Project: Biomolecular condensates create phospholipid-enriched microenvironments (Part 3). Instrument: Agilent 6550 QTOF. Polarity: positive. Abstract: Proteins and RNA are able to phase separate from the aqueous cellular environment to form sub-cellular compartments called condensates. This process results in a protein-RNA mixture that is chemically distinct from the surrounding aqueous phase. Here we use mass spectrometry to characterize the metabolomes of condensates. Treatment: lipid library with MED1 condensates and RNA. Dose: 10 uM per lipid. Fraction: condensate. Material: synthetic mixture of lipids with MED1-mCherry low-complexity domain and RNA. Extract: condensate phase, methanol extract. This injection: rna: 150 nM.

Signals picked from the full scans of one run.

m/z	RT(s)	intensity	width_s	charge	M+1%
352.268	98	2.1e4	4	-	-
403.180	98	2.1e4	9	-	-
267.159	98	1.9e4	10	-	-
420.207	98	1.7e4	8	-	-
327.180	98	1.7e4	6	-	-
301.168	98	1.7e4	12	-	-
374.220	98	1.6e4	9	-	-
339.219	98	1.5e4	7	-	-
283.156	98	1.3e4	23	-	-
321.196	98	1.2e4	15	-	-
496.422	99	6.4e4	4	-	-
430.318	99	4.0e4	4	-	-
381.988	99	2.5e4	23	-	-
183.103	99	2.2e4	9	-	-
383.202	99	2.1e4	6	-	-
740.553	99	1.9e4	7	-	-
317.058	99	1.4e4	10	-	-
198.054	100	6.7e4	5	-	-
862.612	100	5.6e4	8	1	46
920.654	100	4.4e4	7	-	-
781.585	100	3.8e4	4	-	-
978.696	100	3.0e4	7	-	-
518.367	100	2.5e4	6	-	-
319.227	100	1.7e4	16	-	-
723.543	101	5.3e4	4	-	-
316.177	101	4.9e4	3	-	-
220.134	101	3.9e4	3	-	-
540.448	101	3.4e4	6	-	-
291.183	101	3.1e4	4	-	-
604.448	101	2.0e4	4	-	-
403.231	101	1.8e4	7	-	-
516.368	101	1.6e4	8	-	-
445.277	102	5.0e4	4	-	-
834.614	102	4.7e4	4	-	-
398.310	102	3.5e4	3	-	-
584.473	102	2.7e4	5	-	-
343.260	102	2.6e4	4	-	-
503.321	102	2.5e4	4	-	-
764.548	102	2.2e4	9	-	-
738.524	102	1.6e4	8	-	-
461.277	102	1.5e4	8	-	-
700.558	103	6.6e4	4	-	-
325.237	103	6.5e4	16	-	-
621.423	103	6.5e4	3	-	-
776.572	103	6.2e4	5	1	45
249.172	103	5.3e4	13	-	-
257.223	103	5.1e4	3	-	-
620.438	103	4.9e4	4	-	-
577.519	103	4.7e4	10	1	41
115.076	103	3.7e4	17	-	-
307.211	103	3.5e4	13	-	-
289.201	103	3.4e4	6	-	-
323.208	103	2.9e4	5	-	-
231.160	103	2.7e4	13	-	-
619.465	103	2.4e4	4	-	-
506.377	103	1.8e4	4	-	-
541.399	103	1.8e4	5	-	-
345.191	103	1.6e4	17	-	-
600.466	104	6.6e4	4	-	-
483.355	104	5.9e4	4	-	-
160.061	104	4.8e4	14	-	-
271.154	104	3.0e4	12	-	-
252.110	104	2.7e4	4	-	-
562.396	104	1.9e4	4	-	-
936.683	104	1.7e4	5	-	-
458.342	104	1.7e4	16	-	-
477.359	104	1.6e4	5	-	-
313.175	104	1.4e4	11	-	-
502.254	104	1.2e4	10	-	-
435.317	104	1.1e4	9	-	-
870.378	104	9.2e3	9	-	-
393.244	105	4.0e4	5	-	-
202.087	105	3.3e4	5	-	-
878.641	105	2.8e4	6	1	49
281.249	105	1.6e4	16	-	-
357.193	105	1.6e4	10	-	-
676.680	105	1.3e4	7	-	-
374.218	105	1.2e4	11	-	-
886.373	105	1.0e4	10	-	-
314.099	105	7.9e3	8	-	-
526.309	106	4.7e4	6	1	39
664.464	106	4.5e4	5	-	-
820.600	106	4.4e4	6	1	49
432.249	106	2.3e4	8	-	-
586.426	106	1.9e4	15	-	-
614.450	107	6.5e4	7	-	-
762.558	107	6.0e4	6	1	43
652.420	107	2.5e4	7	-	-
440.380	107	2.2e4	4	-	-
980.709	107	1.6e4	5	-	-
233.177	107	1.5e4	4	-	-
499.875	107	1.3e4	5	-	-
234.146	107	1.1e4	10	-	-
644.493	108	5.9e4	5	1	34
704.522	108	5.8e4	8	1	41
470.343	108	3.9e4	8	-	-
922.667	108	2.6e4	7	1	52
59.050	108	2.4e4	12	-	-
606.423	108	1.6e4	5	-	-
117.092	108	1.4e4	8	-	-
470.854	108	1.2e4	4	-	-
175.135	108	1.2e4	7	-	-
608.452	108	1.2e4	6	-	-
864.626	109	3.2e4	10	1	48
708.491	109	3.0e4	5	-	-
342.302	109	2.1e4	10	-	-
418.241	109	2.0e4	20	-	-
579.430	109	1.6e4	8	1	47
347.193	109	1.5e4	10	-	-
716.544	109	1.3e4	4	-	-
306.160	109	1.1e4	11	-	-
381.244	109	1.0e4	7	-	-
301.216	109	1.0e4	10	-	-
235.094	110	4.4e4	12	-	-
246.082	110	2.5e4	7	-	-
354.244	110	2.5e4	11	-	-
132.067	110	1.6e4	12	-	-
177.089	110	1.2e4	11	-	-
278.131	110	1.1e4	5	-	-
401.221	110	1.0e4	5	-	-
788.608	111	5.4e4	8	1	45
646.474	111	5.0e4	9	1	36
806.584	111	3.2e4	12	1	43
189.089	111	2.2e4	12	-	-
550.408	111	1.8e4	11	2	56
411.292	111	1.5e4	6	-	-
89.035	111	1.4e4	11	-	-
403.229	111	1.2e4	10	-	-
179.108	111	9.2e3	6	-	-
247.161	111	9.1e3	7	-	-
277.215	111	8.4e3	10	-	-
59.060	112	5.1e4	12	-	-
150.989	112	2.9e4	8	-	-
310.113	112	2.8e4	7	-	-
375.234	112	2.0e4	4	-	-
264.146	112	1.7e4	8	-	-
292.116	112	1.6e4	19	-	-
247.095	112	1.3e4	11	-	-
518.262	112	1.3e4	5	-	-
425.249	112	1.2e4	4	-	-
165.092	112	1.1e4	9	-	-
253.145	112	9.7e3	8	-	-
193.124	112	9.6e3	10	-	-
365.198	112	8.9e3	10	-	-
588.431	113	5.9e4	9	1	33
353.252	113	4.5e4	4	-	-
255.160	113	2.9e4	11	-	-
154.088	113	2.5e4	14	-	-
149.024	113	2.5e4	9	-	-
521.387	113	2.3e4	13	2	52
262.169	113	2.3e4	9	-	-
323.202	113	2.0e4	10	-	-
329.098	113	1.9e4	11	-	-
255.196	113	1.4e4	10	-	-
129.067	113	1.4e4	10	-	-
1024.739	113	1.1e4	8	-	-
240.148	113	1.0e4	5	-	-
198.187	113	9.6e3	12	-	-
243.124	113	9.1e3	12	-	-
335.184	113	8.8e3	20	-	-
155.107	113	8.7e3	12	-	-
172.098	113	8.6e3	4	-	-
225.115	113	8.5e3	9	-	-
214.182	113	8.1e3	8	-	-
766.532	114	5.9e4	10	1	47
688.514	114	3.0e4	9	1	35
267.198	114	2.1e4	31	-	-
966.697	114	1.7e4	15	-	-
492.865	114	1.1e4	11	-	-
355.235	114	8.8e3	15	-	-
299.152	114	8.2e3	9	-	-
660.492	115	3.3e4	22	-	-
275.160	115	1.3e4	13	-	-
278.168	115	1.1e4	10	-	-
493.387	115	1.0e4	10	-	-
221.114	116	5.7e4	22	1	20
228.192	116	5.2e4	14	-	-
307.111	116	4.8e4	15	-	-
748.547	116	3.5e4	19	1	44
117.019	116	2.9e4	7	-	-
225.145	116	2.8e4	22	-	-
412.287	116	2.0e4	16	-	-
285.202	116	1.9e4	8	-	-
267.190	116	1.9e4	15	-	-
312.232	116	1.9e4	15	-	-
183.098	116	1.7e4	22	-	-
336.323	116	1.7e4	14	-	-
129.063	116	1.3e4	28	-	-
233.174	116	1.3e4	10	-	-
265.177	116	1.2e4	33	-	-
253.139	116	1.2e4	9	-	-
193.119	116	1.1e4	23	-	-
354.279	116	1.1e4	18	-	-
199.165	116	1.0e4	7	-	-
101.056	116	9.8e3	9	-	-
330.262	116	9.1e3	18	-	-
274.197	116	9.0e3	9	-	-
332.206	117	4.4e4	7	-	-
327.253	117	3.4e4	13	-	-
237.168	117	3.1e4	16	-	-
